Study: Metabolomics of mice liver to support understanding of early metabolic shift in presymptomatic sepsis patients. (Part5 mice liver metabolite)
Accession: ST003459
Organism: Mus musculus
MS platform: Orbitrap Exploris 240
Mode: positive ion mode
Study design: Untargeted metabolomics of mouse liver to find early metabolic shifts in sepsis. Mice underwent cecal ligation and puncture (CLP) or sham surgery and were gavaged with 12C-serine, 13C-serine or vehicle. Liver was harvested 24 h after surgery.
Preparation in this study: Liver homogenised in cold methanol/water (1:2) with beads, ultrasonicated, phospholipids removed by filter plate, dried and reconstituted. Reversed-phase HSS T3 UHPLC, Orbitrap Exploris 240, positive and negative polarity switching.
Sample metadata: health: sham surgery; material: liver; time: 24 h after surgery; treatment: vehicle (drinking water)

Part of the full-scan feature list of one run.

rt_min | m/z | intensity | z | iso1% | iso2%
6.90 | 236.113 | 3.4e6 | 1 | 9 | -
6.90 | 381.211 | 2.2e6 | - | - | -
6.91 | 456.718 | 2.4e6 | 2 | 52 | -
6.91 | 309.181 | 2.0e6 | - | - | -
6.92 | 245.186 | 3.2e7 | 1 | 13 | -
6.92 | 313.155 | 6.0e6 | 1 | 19 | -
6.92 | 217.107 | 4.5e6 | - | - | -
6.92 | 267.168 | 3.6e6 | 1 | 12 | -
6.92 | 146.118 | 2.0e6 | - | - | -
6.93 | 318.181 | 5.1e6 | 1 | 19 | -
6.93 | 502.786 | 4.2e6 | 2 | 54 | -
6.94 | 342.239 | 6.1e6 | 1 | 18 | -
6.94 | 537.293 | 3.5e6 | 2 | 58 | -
6.94 | 399.260 | 2.1e6 | 1 | 22 | -
6.95 | 530.830 | 7.0e6 | 2 | 60 | -
6.96 | 279.170 | 1.7e7 | 1 | 16 | -
6.96 | 768.953 | 4.8e6 | 2 | 51 | -
6.96 | 768.702 | 2.7e6 | 2 | 142 | -
6.96 | 301.152 | 2.2e6 | - | - | -
6.96 | 681.355 | 2.2e6 | 3 | 97 | -
6.97 | 536.338 | 3.3e6 | 2 | 67 | -
6.97 | 415.292 | 2.3e6 | - | - | -
7.00 | 826.935 | 6.6e6 | - | - | -
7.00 | 826.852 | 6.4e6 | - | - | -
7.00 | 763.402 | 5.9e6 | - | - | -
7.00 | 763.326 | 5.4e6 | - | - | -
7.00 | 826.769 | 5.3e6 | - | - | -
7.00 | 763.479 | 5.0e6 | - | - | -
7.00 | 344.255 | 5.0e6 | 1 | 19 | -
7.00 | 763.249 | 4.7e6 | - | - | -
7.00 | 827.101 | 3.6e6 | - | - | -
7.00 | 826.686 | 3.6e6 | 3 | 154 | -
7.00 | 763.556 | 3.4e6 | - | - | -
7.00 | 763.172 | 3.3e6 | - | - | -
7.00 | 901.928 | 3.2e6 | - | - | -
7.00 | 902.019 | 3.0e6 | - | - | -
7.00 | 537.838 | 2.8e6 | 2 | 60 | -
7.00 | 902.110 | 2.7e6 | - | - | -
7.00 | 708.874 | 2.5e6 | - | - | -
7.00 | 902.201 | 2.5e6 | - | - | -
7.00 | 618.346 | 2.4e6 | 2 | 47 | -
7.00 | 763.633 | 2.4e6 | - | - | -
7.00 | 708.803 | 2.3e6 | - | - | -
7.00 | 827.184 | 2.3e6 | - | - | -
7.00 | 763.096 | 2.2e6 | - | - | -
7.00 | 366.237 | 2.2e6 | - | - | -
7.00 | 709.089 | 2.2e6 | - | - | -
7.00 | 901.838 | 2.1e6 | - | - | -
7.00 | 826.602 | 2.1e6 | - | - | -
7.00 | 763.709 | 2.0e6 | - | - | -
7.00 | 708.946 | 2.0e6 | - | - | -
7.01 | 318.181 | 3.5e6 | - | - | -
7.02 | 783.935 | 4.6e6 | - | - | -
7.02 | 783.685 | 4.5e6 | 2 | 61 | -
7.02 | 627.149 | 3.8e6 | - | - | -
7.02 | 627.350 | 3.6e6 | - | - | -
7.02 | 783.434 | 2.8e6 | 1 | 46 | -
7.02 | 626.949 | 2.0e6 | 1 | 21 | -
7.03 | 635.840 | 4.8e6 | 2 | 112 | -
7.03 | 847.450 | 2.6e6 | 3 | 149 | -
7.03 | 627.550 | 2.0e6 | - | - | -
7.04 | 277.158 | 1.0e7 | 1 | 12 | -
7.04 | 636.090 | 6.9e6 | - | - | -
7.04 | 529.330 | 6.6e6 | 2 | 60 | -
7.04 | 787.189 | 3.6e6 | 2 | 62 | -
7.04 | 629.953 | 3.2e6 | - | - | -
7.04 | 630.153 | 2.9e6 | - | - | -
7.04 | 636.591 | 2.6e6 | - | - | -
7.04 | 786.938 | 2.2e6 | 2 | 146 | -
7.04 | 629.752 | 1.9e6 | 1 | 16 | -
7.07 | 376.226 | 3.8e6 | 1 | 20 | -
7.07 | 311.142 | 2.7e6 | - | - | -
7.08 | 822.485 | 1.0e7 | 2 | 56 | -
7.08 | 822.736 | 8.6e6 | 1 | 5 | -
7.08 | 540.304 | 6.4e6 | 2 | 59 | -
7.08 | 658.190 | 5.4e6 | - | - | -
7.08 | 822.235 | 5.2e6 | 1 | 53 | -
7.08 | 658.391 | 5.1e6 | - | - | -
7.08 | 658.591 | 3.8e6 | - | - | -
7.08 | 657.989 | 3.2e6 | 1 | 22 | -
7.08 | 840.496 | 2.4e6 | - | - | -
7.08 | 840.245 | 2.3e6 | 2 | 65 | -
7.09 | 633.232 | 3.2e6 | 1 | 33 | -
7.09 | 611.250 | 2.6e6 | 1 | 29 | -
7.09 | 870.267 | 2.1e6 | - | - | -
7.12 | 544.317 | 1.0e7 | 1 | 27 | -
7.12 | 241.204 | 1.9e6 | - | - | -
7.13 | 259.202 | 2.1e7 | 1 | 14 | -
7.13 | 717.761 | 6.1e6 | - | - | -
7.13 | 717.593 | 4.3e6 | 3 | 101 | -
7.13 | 861.111 | 3.0e6 | - | - | -
7.13 | 281.184 | 2.9e6 | 1 | 14 | -
7.13 | 718.095 | 2.8e6 | - | - | -
7.13 | 860.910 | 2.6e6 | - | - | -
7.13 | 861.312 | 2.4e6 | - | - | -
7.13 | 720.096 | 2.2e6 | - | - | -
7.13 | 717.427 | 2.2e6 | 1 | 38 | -
7.13 | 758.275 | 2.1e6 | - | - | -
7.14 | 352.160 | 2.3e7 | 1 | 15 | 3
7.14 | 357.116 | 3.4e6 | 1 | 17 | -
7.14 | 159.065 | 2.4e6 | - | - | -
7.15 | 275.113 | 1.1e7 | 1 | 14 | -
7.16 | 332.197 | 1.9e6 | - | - | -
7.17 | 358.270 | 8.0e6 | 1 | 20 | -
7.17 | 209.201 | 5.8e6 | - | - | -
7.17 | 380.252 | 3.0e6 | - | - | -
7.18 | 799.627 | 7.7e6 | 3 | 79 | -
7.18 | 799.461 | 6.8e6 | 3 | 124 | -
7.18 | 959.351 | 3.6e6 | - | - | -
7.18 | 685.539 | 3.3e6 | - | - | -
7.18 | 685.682 | 3.2e6 | - | - | -
7.18 | 685.396 | 3.0e6 | - | - | -
7.18 | 959.552 | 3.0e6 | - | - | -
7.18 | 799.294 | 2.5e6 | 1 | 63 | -
7.18 | 685.826 | 2.5e6 | - | - | -
7.18 | 959.151 | 2.4e6 | 1 | 31 | -
7.18 | 811.467 | 2.3e6 | 3 | 82 | -
7.18 | 959.752 | 2.2e6 | - | - | -
7.19 | 840.227 | 2.3e6 | 2 | 65 | -
7.21 | 218.211 | 4.3e6 | - | - | -
7.21 | 251.185 | 2.1e6 | 1 | 14 | -
7.23 | 293.186 | 1.6e7 | 1 | 16 | -
7.23 | 315.168 | 3.0e6 | - | - | -
7.24 | 183.078 | 3.0e6 | - | - | -
7.24 | 827.979 | 2.8e6 | - | - | -
7.24 | 327.170 | 2.7e6 | - | - | -
7.24 | 828.312 | 2.1e6 | - | - | -
7.25 | 830.314 | 2.3e6 | - | - | -
7.27 | 161.096 | 3.3e6 | - | - | -
7.31 | 163.133 | 1.3e7 | - | - | -
7.31 | 107.070 | 5.2e6 | - | - | -
7.31 | 89.060 | 3.8e6 | - | - | -
7.36 | 783.498 | 2.7e6 | - | - | -
7.36 | 839.465 | 2.1e6 | - | - | -
7.37 | 171.149 | 2.1e7 | 1 | 10 | -
7.37 | 783.566 | 2.0e6 | - | - | -
7.38 | 322.210 | 3.3e6 | - | - | -
7.38 | 300.228 | 2.8e6 | - | - | -
7.38 | 255.207 | 2.1e6 | - | - | -
7.38 | 489.178 | 2.1e6 | - | - | -
7.38 | 467.196 | 2.0e6 | - | - | -
7.39 | 200.165 | 4.8e6 | - | - | -
7.39 | 254.173 | 2.1e6 | - | - | -
7.40 | 627.445 | 5.1e6 | 1 | 35 | -
7.40 | 774.672 | 3.1e6 | - | - | -
7.40 | 774.798 | 2.0e6 | - | - | -
7.42 | 487.295 | 3.5e6 | - | - | -
7.45 | 814.938 | 2.9e6 | - | - | -
7.45 | 814.691 | 2.5e6 | 2 | 54 | -
7.47 | 746.845 | 3.2e6 | - | - | -
7.47 | 746.747 | 2.3e6 | - | - | -
7.48 | 798.181 | 2.4e6 | - | - | -
7.49 | 770.836 | 1.8e7 | 1 | 12 | -
7.49 | 771.036 | 1.8e7 | - | - | -
7.49 | 771.237 | 1.5e7 | - | - | -
7.49 | 642.698 | 1.2e7 | - | - | -
7.49 | 642.531 | 1.2e7 | 3 | 87 | -
7.49 | 771.438 | 1.1e7 | - | - | -
7.49 | 770.635 | 8.0e6 | 1 | 59 | -
7.49 | 642.364 | 5.6e6 | - | - | -
7.49 | 643.032 | 4.8e6 | - | - | -
7.49 | 963.294 | 2.9e6 | 2 | 77 | -
7.49 | 202.078 | 2.6e6 | - | - | -
7.49 | 963.542 | 1.9e6 | - | - | -
7.50 | 703.634 | 5.4e6 | 2 | 47 | -
7.50 | 703.384 | 3.5e6 | 2 | 124 | -
7.54 | 187.126 | 9.8e6 | - | - | -
7.55 | 240.079 | 2.5e6 | - | - | -
7.56 | 214.090 | 4.0e6 | - | - | -
7.58 | 364.197 | 7.1e6 | - | - | -
7.58 | 369.152 | 4.4e6 | - | - | -
7.58 | 287.149 | 2.0e6 | - | - | -
7.63 | 181.122 | 2.2e6 | - | - | -
7.64 | 246.243 | 5.4e6 | - | - | -
7.65 | 683.545 | 1.2e7 | - | - | -
7.65 | 820.053 | 1.1e7 | 1 | 8 | -
7.65 | 683.378 | 9.5e6 | 3 | 104 | -
7.65 | 819.853 | 9.1e6 | 1 | 19 | -
7.65 | 820.254 | 8.1e6 | - | - | -
7.65 | 683.880 | 6.7e6 | - | - | -
7.65 | 820.454 | 6.1e6 | - | - | -
7.65 | 683.211 | 4.2e6 | 1 | 37 | -
7.65 | 819.652 | 4.1e6 | 1 | 77 | -
7.65 | 87.044 | 2.2e6 | - | - | -
7.67 | 332.161 | 2.3e6 | - | - | -
7.72 | 226.180 | 1.3e7 | 1 | 14 | -
7.72 | 244.191 | 5.5e6 | - | - | -
7.72 | 266.173 | 3.5e6 | - | - | -
7.72 | 251.128 | 2.2e6 | - | - | -
7.73 | 233.117 | 2.1e6 | 1 | 14 | -
7.75 | 228.196 | 6.7e7 | 1 | 14 | 1
7.75 | 282.204 | 2.2e7 | 1 | 15 | -
7.75 | 211.169 | 5.6e6 | 1 | 13 | -
7.75 | 193.159 | 5.5e6 | 1 | 13 | -
7.75 | 175.148 | 3.3e6 | - | - | -
7.75 | 229.180 | 2.5e6 | - | - | -
7.76 | 250.178 | 2.0e7 | 1 | 15 | -
7.76 | 163.112 | 1.2e7 | 1 | 12 | -
7.76 | 266.152 | 2.1e6 | - | - | -
7.82 | 223.064 | 1.9e7 | - | - | -
